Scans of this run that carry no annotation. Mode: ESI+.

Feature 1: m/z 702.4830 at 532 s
<mz>184.073 687.474 349.054 702.475 367.066 337.100 337.277 185.077 699.438 415.243 583.218 547.315 257.080 371.217 423.123 187.037 125.003 350.060 563.506 364.255 688.472 259.062 700.412 321.059 365.132 564.528 686.459 135.106 269.241 575.353 105.034 139.123 158.078 553.255 113.059 388.249</mz>
<intensity>100 25 17 17 14 8 7 7 7 6 5 5 5 5 4 4 4 4 4 4 3 3 3 3 3 3 3 3 3 3 3 3 3 3 3 3</intensity>

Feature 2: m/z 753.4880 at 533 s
<mz>753.486 401.283 184.069 367.111 323.087 279.059 445.317 751.517 357.256 337.101 295.228 393.200 651.309 732.506 733.516 233.181 508.282 419.223 239.143 464.241 489.353 383.283 118.084 523.342 439.322 751.470 441.163 402.294 133.065 204.183 281.078 412.306 524.335 200.142 131.063 366.139</mz>
<intensity>100 13 6 6 5 5 5 4 4 2 2 2 2 2 2 2 2 2 2 2 2 2 2 2 2 2 2 2 2 1 1 1 1 1 1 1</intensity>

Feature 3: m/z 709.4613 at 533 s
<mz>709.460 365.135 357.257 401.285 706.387 707.385 184.073 323.087 707.506 367.107 437.224 402.281 707.548 366.135 403.292 313.231 705.385 675.443 338.102 445.312 689.499 707.905 650.316 279.062 358.265 565.540 521.445 383.244 309.281 567.547 566.542 435.271 89.063 232.145 273.112 347.175</mz>
<intensity>100 21 14 14 8 7 6 6 5 5 4 4 4 4 3 3 3 3 3 3 3 3 3 3 3 2 2 2 2 2 2 2 2 2 2 2</intensity>

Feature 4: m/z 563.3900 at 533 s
<mz>207.134 251.124 267.152 207.099 165.088 208.138 563.388 249.155 561.344 256.231 259.153 166.088 255.235 108.078 143.110 149.132 221.114 213.076 491.224 268.163 195.062 283.154 281.224 325.195 211.059 215.142 98.058 445.250 507.326 145.093 337.238 209.084 323.138 239.117 163.077 104.108</mz>
<intensity>100 30 18 14 12 11 10 8 8 6 5 5 5 5 5 4 4 4 4 4 4 4 4 4 3 3 3 3 3 3 3 3 3 3 3 3</intensity>

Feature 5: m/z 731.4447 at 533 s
<mz>731.443 184.072 687.444 227.130 729.510 365.140 321.247 729.434 185.078 455.325 375.209 525.266 477.353 599.394 133.086 389.243 153.086 245.178 125.001 728.425 221.224 307.152 689.431 259.217 265.185 159.120 310.149 473.372 728.559 335.088 177.112 325.183 251.127 138.902 391.318 561.338</mz>
<intensity>100 22 4 3 3 3 3 2 2 2 2 2 2 2 2 2 2 2 2 2 2 2 2 2 1 1 1 1 1 1 1 1 1 1 1 1</intensity>

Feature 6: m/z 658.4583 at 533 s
<mz>658.455 117.093 643.460 85.097 307.258 655.410 312.257 169.028 503.294 644.460 231.067 279.228 161.126 151.019 124.998 341.046 217.194 267.210 331.212 181.994 239.048 559.238 123.115 277.215 656.864 552.332 173.118 333.238 342.196 143.017 293.104 389.161 175.121 133.092 163.039 656.417</mz>
<intensity>100 23 21 13 10 10 10 9 8 8 8 8 8 7 7 7 7 6 6 6 6 6 6 6 6 6 6 6 6 6 6 6 6 6 6 6</intensity>

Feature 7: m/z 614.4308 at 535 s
<mz>614.429 313.270 337.106 339.288 129.013 577.514 169.022 121.100 203.015 611.429 338.101 133.085 124.999 459.271 319.116 396.373 611.476 320.118 317.176 340.294 315.156 319.186 163.149 248.124 187.115 255.120 159.100 224.102 281.134 347.306 387.180 599.455 612.371 109.030 409.380 95.083</mz>
<intensity>100 18 16 10 8 7 7 6 5 5 5 5 5 5 4 4 4 4 4 4 4 4 4 4 3 3 3 3 3 3 3 3 3 3 3 3</intensity>

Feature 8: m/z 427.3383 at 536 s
<mz>427.337 119.088 123.120 194.117 149.115 160.122 212.128 231.225 145.100 175.152 195.063 95.092 191.178 208.211 229.158 123.074 149.134 271.257 147.069 135.114 137.093 134.105 301.213 83.089 191.069 232.214 267.815 222.111 173.136 150.099 220.171 300.226 365.318 201.125 204.174 395.322</mz>
<intensity>100 10 7 5 5 4 4 4 4 4 4 4 3 3 3 3 3 3 3 3 3 3 3 3 3 3 3 3 3 3 3 3 3 3 3 3</intensity>

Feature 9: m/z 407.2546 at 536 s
<mz>164.994 137.000 183.004 283.265 284.265 118.988 155.008 109.000 239.116 315.232 164.962 187.110 119.052 159.081 363.300 225.043 109.100 135.115 164.921 197.056 138.006 189.160 213.181 145.051 173.128 123.114 175.080 151.146 165.179 205.042 207.125 176.078 215.142 250.176 404.409 151.061</mz>
<intensity>100 75 11 10 10 8 7 6 6 6 5 5 5 5 5 4 4 4 4 4 4 4 4 4 4 4 4 4 4 4 4 3 3 3 3 3</intensity>

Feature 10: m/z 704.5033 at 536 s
<mz>184.072 365.137 687.475 701.482 185.075 547.322 125.000 702.477 260.062 377.329 688.495 649.315 133.088 349.049 213.050 231.061 459.275 257.040 415.245 650.321 407.117 564.533 95.088 351.067 177.115 333.066 323.074 169.014 187.037 480.189 163.071 425.134 702.529 305.063 105.032 141.163</mz>
<intensity>100 22 21 21 8 7 6 6 6 6 5 5 5 4 4 4 4 4 4 4 4 3 3 3 3 3 3 3 3 3 3 3 3 3 2 2</intensity>

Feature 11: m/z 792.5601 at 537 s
<mz>775.535 184.073 465.381 776.538 133.087 551.314 459.262 365.141 283.169 271.261 273.241 229.214 552.314 231.059 337.104 177.112 111.117 605.557 363.141 790.492 789.470 124.998 481.371 235.095 149.063 466.377 177.130 475.317 789.562 329.257 790.603 284.180 449.250 175.146 482.373 366.134</mz>
<intensity>100 54 48 45 32 24 21 18 18 16 16 15 14 13 13 13 12 12 12 12 12 11 10 10 9 9 9 9 9 8 8 8 8 8 8 8</intensity>

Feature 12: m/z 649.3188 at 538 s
<mz>337.105 309.277 649.312 338.107 285.022 267.010 310.280 301.207 223.020 595.274 239.020 313.017 387.091 365.133 594.250 149.057 423.354 332.030 339.105 549.261 249.141 647.458 227.129 271.012 334.172 593.249 247.188 407.203 596.263 195.139 193.011 445.127 314.022 231.082 295.002 330.287</mz>
<intensity>100 71 42 31 13 10 10 10 9 8 8 8 6 6 6 6 6 6 5 5 5 5 5 5 4 4 4 4 4 4 4 4 4 4 4 4</intensity>

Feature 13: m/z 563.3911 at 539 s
<mz>309.278 207.133 207.098 251.123 310.279 267.151 208.137 165.088 249.144 325.192 252.056 268.157 265.137 252.126 261.102 563.391 235.131 235.102 177.052 189.163 561.278 220.069 313.242 298.141 349.229 409.319 161.132 337.236 441.334 561.400 135.117 560.564 261.137 165.061 164.075 224.132</mz>
<intensity>100 83 30 27 21 13 12 10 9 8 5 5 4 4 4 4 4 4 4 3 3 3 3 3 3 3 3 3 3 3 3 3 3 3 3 3</intensity>

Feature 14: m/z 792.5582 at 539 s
<mz>184.074 775.522 465.381 133.085 776.531 635.375 177.113 790.484 365.139 551.315 275.089 149.059 283.171 285.216 777.532 321.239 239.165 239.142 479.274 789.481 789.533 478.334 273.237 275.204 195.127 207.139 481.364 605.560 85.101 338.131 325.215 699.366 113.137 221.147 411.316 605.528</mz>
<intensity>100 84 42 37 33 30 25 24 22 22 20 19 19 19 19 18 18 15 14 14 13 13 13 13 13 12 12 12 11 11 11 10 10 10 10 10</intensity>

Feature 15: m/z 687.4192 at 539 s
<mz>687.417 685.466 549.484 109.101 327.232 526.446 337.275 371.234 297.278 403.239 623.324 311.264 227.126 369.096 684.450 608.438 447.298 130.086 349.260 583.310 271.069 300.292 138.971 423.230 246.944 173.120 267.196 235.065 619.412 125.000 309.105 433.207 557.307 337.098 401.294 373.225</mz>
<intensity>100 13 11 4 4 3 2 2 2 2 2 2 2 2 2 2 2 2 2 2 2 2 2 2 2 2 2 2 2 2 2 2 2 2 2 1</intensity>

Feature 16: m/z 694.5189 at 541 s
<mz>175.131 233.172 291.214 117.092 550.494 407.303 309.277 447.292 337.103 186.123 487.321 101.097 621.420 425.315 349.262 523.372 310.287 448.286 692.439 135.117 691.484 87.042 691.453 397.331 465.339 552.525 679.461 302.208 691.517 173.119 692.367 273.204 686.011 563.400 169.119 382.274</mz>
<intensity>100 97 79 62 44 38 32 24 21 20 20 18 18 18 17 17 17 17 17 16 16 15 15 15 14 14 13 13 13 13 13 12 12 12 12 12</intensity>

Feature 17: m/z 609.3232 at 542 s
<mz>327.225 609.320 309.279 553.257 328.229 395.367 479.259 413.375 497.197 407.207 217.155 173.132 507.252 310.278 396.369 133.095 607.454 327.352 121.102 479.182 339.286 161.130 508.257 185.134 417.316 554.265 359.261 255.226 109.105 162.136 329.226 146.103 226.008 311.285 105.072 321.132</mz>
<intensity>100 63 56 22 21 18 17 15 13 11 8 8 7 7 6 6 6 5 5 5 5 5 5 4 4 4 4 4 4 4 4 4 4 4 4 4</intensity>

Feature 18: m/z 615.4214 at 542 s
<mz>615.421 613.428 133.089 193.014 339.293 169.026 159.117 125.003 319.192 255.007 179.176 151.150 317.173 301.013 319.117 229.215 121.100 129.009 313.274 329.229 332.184 415.236 275.086 470.358 256.221 507.327 145.108 395.367 436.311 199.087 321.139 347.219 262.245 95.089 143.066 205.158</mz>
<intensity>100 25 8 7 5 5 4 4 4 4 4 4 4 3 3 3 3 3 3 3 3 3 3 3 3 3 3 3 3 3 3 2 2 2 2 2</intensity>

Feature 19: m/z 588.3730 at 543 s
<mz>237.003 255.013 209.007 190.997 256.014 311.075 165.020 238.002 273.021 227.019 210.011 585.430 163.005 197.005 312.078 271.001</mz>
<intensity>100 70 57 18 10 9 8 7 5 5 3 3 3 3 2 2</intensity>

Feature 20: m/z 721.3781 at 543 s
<mz>721.375 719.468 621.326 233.045 719.373 133.083 184.073 338.104 718.453 337.096 665.312 524.476 135.116 185.083 536.470 129.059 271.010 321.253 356.096 293.210 593.329 705.486 213.049 533.310 427.321 503.324 151.073 384.063 630.439 459.326 273.042 265.130 405.227 318.145 165.092 481.367</mz>
<intensity>100 14 9 9 8 8 7 7 7 6 5 4 4 4 4 4 4 4 4 4 4 4 4 4 4 4 3 3 3 3 3 3 3 3 3 3</intensity>

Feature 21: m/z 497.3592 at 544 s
<mz>381.272 497.353 382.279 423.281 495.361 195.095 439.305 261.106 424.287 93.080 81.071 477.418 259.131 95.087 450.158 379.159 245.188 121.064 359.267 353.273 194.166 232.174 209.105 182.083 494.348 365.133 440.328 193.115 480.448 245.149 215.142 407.244 287.236 190.999 209.007 355.282</mz>
<intensity>100 80 49 25 24 22 21 21 19 18 17 14 14 13 13 13 12 11 11 11 10 10 10 10 10 10 10 10 10 9 9 9 9 9 9 9</intensity>

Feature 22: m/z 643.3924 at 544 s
<mz>643.388 267.012 249.001 313.015 641.464 338.109 365.148 337.102 239.021 285.026 205.085 233.087 341.082 369.075 433.255 397.148 599.408 326.200 279.151 221.116 398.157 315.151 641.515 117.068 137.096 229.213 149.065 125.093 268.010 331.031 207.154 338.208 499.215 177.117 96.079 263.229</mz>
<intensity>100 19 8 8 7 7 6 5 5 5 5 5 4 4 4 4 3 3 3 3 3 3 3 3 3 3 3 3 3 2 2 2 2 2 2 2</intensity>

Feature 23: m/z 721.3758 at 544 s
<mz>721.375 184.073 719.469 719.400 337.101 199.132 338.109 135.116 666.506 702.494 591.268 719.342 261.108 621.340 666.335 718.436 315.288 311.004 249.008 291.227 221.142 413.287 701.483 250.193 367.008 665.305 267.198 478.239 313.026 260.208 591.324 593.318 190.090 441.328 150.134 412.146</mz>
<intensity>100 28 10 9 9 6 6 6 5 5 5 5 5 5 5 5 5 5 5 5 4 4 4 4 4 4 4 4 4 4 4 4 4 4 4 4</intensity>

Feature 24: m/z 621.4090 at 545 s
<mz>621.410 337.103 357.260 338.105 239.018 313.231 619.414 437.227 295.220 146.980 279.062 323.150 567.279 481.253 211.025 324.153 240.025 401.291 127.145 293.219 177.113 267.011 95.090 184.074 323.076 314.232 137.136 295.273 306.210 305.028 403.276 419.205 521.276 393.230 211.093 393.202</mz>
<intensity>100 30 24 16 15 15 14 12 11 11 9 8 8 7 7 7 7 6 6 6 6 6 5 5 5 4 4 4 4 4 4 4 4 4 4 4</intensity>

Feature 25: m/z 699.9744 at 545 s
<mz>699.973 184.072 425.142 389.251 687.471 505.337 175.131 117.090 369.081 367.066 233.172 349.050 479.189 351.073 447.298 215.145 481.208 679.456 563.377 186.123 177.112 698.473 555.273 157.122 603.421 503.318 361.127 390.259 332.201 415.235 309.275 621.422 423.121 448.291 273.238 327.220</mz>
<intensity>100 64 62 38 36 33 32 31 31 30 29 26 26 25 22 20 20 19 19 18 18 17 15 15 15 15 14 12 11 11 11 11 11 11 11 11</intensity>

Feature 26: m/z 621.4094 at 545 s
<mz>621.408 337.103 357.259 146.984 239.017 257.026 313.233 619.446 358.258 323.150 285.022 567.283 401.285 419.217 295.223 549.262 521.270 279.056 393.190 397.146 193.015 267.101 133.102 221.076 351.139 194.121 370.237 493.189 364.249 107.087 618.478 91.051 565.418 197.109 338.105 437.235</mz>
<intensity>100 45 44 22 20 18 16 14 13 13 12 11 10 9 9 9 9 8 8 8 8 7 7 7 7 7 6 6 6 6 6 6 6 6 6 6</intensity>

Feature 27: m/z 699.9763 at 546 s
<mz>699.977 184.074 233.172 117.089 687.477 389.251 175.131 505.339 369.086 367.067 425.141 186.118 351.071 423.123 99.081 447.288 227.128 331.209 133.082 555.278 697.509 349.053 553.261 273.189 244.168 424.126 561.361 481.208 563.381 621.412 698.476 479.197 313.310 387.230 698.003 251.176</mz>
<intensity>100 62 42 39 37 36 35 35 35 33 32 24 24 24 19 19 19 19 19 17 16 16 16 16 15 14 14 14 14 13 13 13 13 13 13 13</intensity>

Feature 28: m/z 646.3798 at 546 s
<mz>643.388 267.012 644.396 365.138 643.476 313.017 249.004 337.102 285.016 268.015 223.030 369.074 117.092 205.082 366.135 177.022 135.117 225.109 235.171 219.106 299.188 431.263 251.021 618.331 125.131 607.374 277.183 230.993 239.016 185.136 225.156 323.075 355.204 295.083 595.262 195.095</mz>
<intensity>100 69 50 21 19 17 13 12 12 7 7 7 5 5 5 5 4 4 4 4 4 4 4 4 4 4 4 4 4 4 4 4 4 4 4 3</intensity>

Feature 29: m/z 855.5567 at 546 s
<mz>855.559 853.452 852.707 551.313 511.363 309.276 853.535 337.100 173.112 834.562 283.270 213.129 553.330 531.242 163.112 179.077 537.369 287.181 545.338 705.387 149.135 421.317 221.135 597.490 703.431 352.251 397.032 157.120 265.164 483.196 121.068 539.406 429.288 341.212 139.113 175.160</mz>
<intensity>100 20 16 12 10 10 9 9 7 7 7 6 6 6 6 6 6 6 6 6 6 6 6 6 6 6 6 6 6 6 5 5 5 5 5 5</intensity>

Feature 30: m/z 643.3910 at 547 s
<mz>643.394 297.272 337.101 267.010 249.001 313.019 298.281 329.007 246.990 264.994 211.029 572.394 317.167 641.456 221.116 285.021 291.085 268.021 121.119 134.094 349.204 233.085 451.312 191.129 311.014 340.060 130.098 234.048 239.042 284.007 330.008 365.136 397.168 545.361 348.159 283.011</mz>
<intensity>100 13 9 9 8 8 7 7 7 7 6 5 5 5 5 5 4 4 4 4 4 4 4 4 4 3 3 3 3 3 3 3 3 3 3 3</intensity>

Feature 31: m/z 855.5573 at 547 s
<mz>855.560 853.566 853.446 184.072 834.573 285.268 852.452 284.259 499.348 851.445 199.130 283.263 506.343 291.224 395.082 161.130 221.145 174.789 244.164 227.120 408.275 487.306 509.435 177.118 397.256 483.379 853.681 545.336 531.288 173.102 280.270 360.260 157.126 660.561 309.193 89.060</mz>
<intensity>100 14 12 11 9 8 8 6 6 6 6 6 5 5 5 5 5 5 5 5 5 5 5 5 5 5 5 5 4 4 4 4 4 4 4 4</intensity>

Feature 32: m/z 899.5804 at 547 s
<mz>899.583 133.085 283.260 897.562 109.066 233.131 422.227 555.343 411.130 896.752 680.402 469.326 162.141 897.673 177.111 229.211 323.084 441.267 89.059 277.219 483.357 499.373 294.214 333.196 498.377 567.426 881.567 463.217 895.624 315.175 664.461 896.692 628.445 162.107 155.180 878.614</mz>
<intensity>100 24 22 22 18 16 13 12 12 12 11 10 10 10 10 10 10 10 10 10 9 9 9 9 9 9 9 9 8 8 8 8 8 8 8 8</intensity>

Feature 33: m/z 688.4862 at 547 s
<mz>571.393 686.483 685.472 549.482 233.168 175.136 311.253 117.089 115.076 528.444 526.446 159.114 184.071 325.265 389.258 550.478 351.213 686.409 185.191 89.060 391.354 304.199 371.228 309.222 621.411 177.118 337.107 428.277 116.079 329.732 671.496 447.288 472.229 481.349 525.845 326.298</mz>
<intensity>100 87 78 66 65 63 51 45 35 34 33 30 29 27 27 27 24 24 23 23 22 21 21 20 20 20 20 20 20 20 20 20 19 19 19 19</intensity>

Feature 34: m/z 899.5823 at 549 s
<mz>899.590 283.257 896.728 555.328 293.220 556.341 504.293 897.723 353.282 897.670 399.241 219.121 365.138 284.265 315.291 588.467 467.346 127.080 254.143 283.220 703.555 579.326 522.357 165.092 177.109 364.250 454.377 113.136 157.128 350.207 518.403 177.167 282.841 331.177 359.238 362.232</mz>
<intensity>100 31 15 15 11 10 9 9 7 7 7 7 7 6 6 6 6 6 6 6 6 6 6 6 6 6 6 5 5 5 5 5 5 5 5 5</intensity>

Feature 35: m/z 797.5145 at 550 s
<mz>797.522 184.072 177.111 323.087 365.143 483.378 595.336 794.569 795.447 337.101 465.374 175.144 129.072 200.133 209.155 603.565 195.101 795.576 283.178 283.246 793.431 779.552 277.220 327.192 491.268 604.522 481.376 127.085 329.309 597.428 368.321 121.099 459.205 194.999 177.165 643.347</mz>
<intensity>100 36 19 16 16 14 14 13 12 12 9 9 9 8 8 8 8 8 7 7 7 7 7 7 7 7 7 7 7 7 7 7 7 7 6 6</intensity>

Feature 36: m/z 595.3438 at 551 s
<mz>595.343 539.278 540.286 465.212 259.033 257.029 483.225 258.031 466.218 541.292 593.406 521.271 157.124 593.321 484.216 139.111 193.123 409.148 493.274 437.218 107.053 451.338 199.138 220.045 301.210 311.289 537.254 578.508 592.341</mz>
<intensity>100 12 6 5 2 2 2 2 1 1 1 1 1 1 1 1 1 1 1 1 1 1 1 1 1 1 1 1 1</intensity>

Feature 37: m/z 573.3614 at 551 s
<mz>257.027 239.016 165.018 211.023 183.027 258.030 167.032 139.037 171.033 571.393 571.327 240.006 275.052 337.107 365.142 121.031 169.013 228.097 213.094 314.109 515.338 227.093 257.075</mz>
<intensity>100 16 15 14 14 10 8 5 5 5 4 4 3 3 3 2 2 2 2 2 2 2 2</intensity>

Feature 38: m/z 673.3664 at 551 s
<mz>673.369 407.201 408.210 617.306 543.226 671.459 618.312 275.018 149.059 544.258 499.243 313.272 293.028 339.047 333.136 600.318 277.033 670.509 670.448 163.117 205.082 233.071 351.140 619.325 117.090 279.123 343.150 441.153 178.117 271.239 367.070 269.217 487.166 550.309 352.157 494.315</mz>
<intensity>100 38 16 11 8 6 5 4 4 4 4 4 4 3 3 3 3 3 3 3 3 3 3 3 2 2 2 2 2 2 2 2 2 2 2 2</intensity>

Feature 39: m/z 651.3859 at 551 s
<mz>278.988 337.101 297.001 207.006 250.995 335.056 232.986 353.065 260.983 204.989 279.995 123.117 409.130 338.099 269.013 280.997 261.980 263.069 160.996 188.980 307.058 649.467 249.233 235.166 575.885 329.236 365.129 649.419 595.304 167.074 166.114 335.185 211.130 319.120 264.072 336.052</mz>
<intensity>100 36 14 13 12 12 9 7 7 6 5 5 5 5 5 4 4 4 4 4 3 3 3 3 3 3 3 3 3 3 3 3 3 3 2 2</intensity>

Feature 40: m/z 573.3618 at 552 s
<mz>257.028 171.028 211.026 239.013 571.405 337.101 183.027 258.032 243.002 169.014 165.017 153.015 413.198 261.116 191.992 123.111 193.010 320.179 437.246 94.089 275.044 123.081 172.035 365.126 533.420 126.028 401.245 227.097 197.011 253.062 554.408 228.093 573.358 130.151 412.326 209.002</mz>
<intensity>100 42 29 27 19 17 16 15 11 11 10 9 9 7 7 6 6 6 6 6 6 6 5 5 5 5 5 5 5 5 5 5 5 5 5 4</intensity>

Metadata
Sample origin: Homo sapiens
Acquired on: maXis
Study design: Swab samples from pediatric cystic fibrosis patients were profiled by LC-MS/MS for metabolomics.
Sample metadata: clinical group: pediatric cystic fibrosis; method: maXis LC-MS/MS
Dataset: Pediatric CF samples
Repository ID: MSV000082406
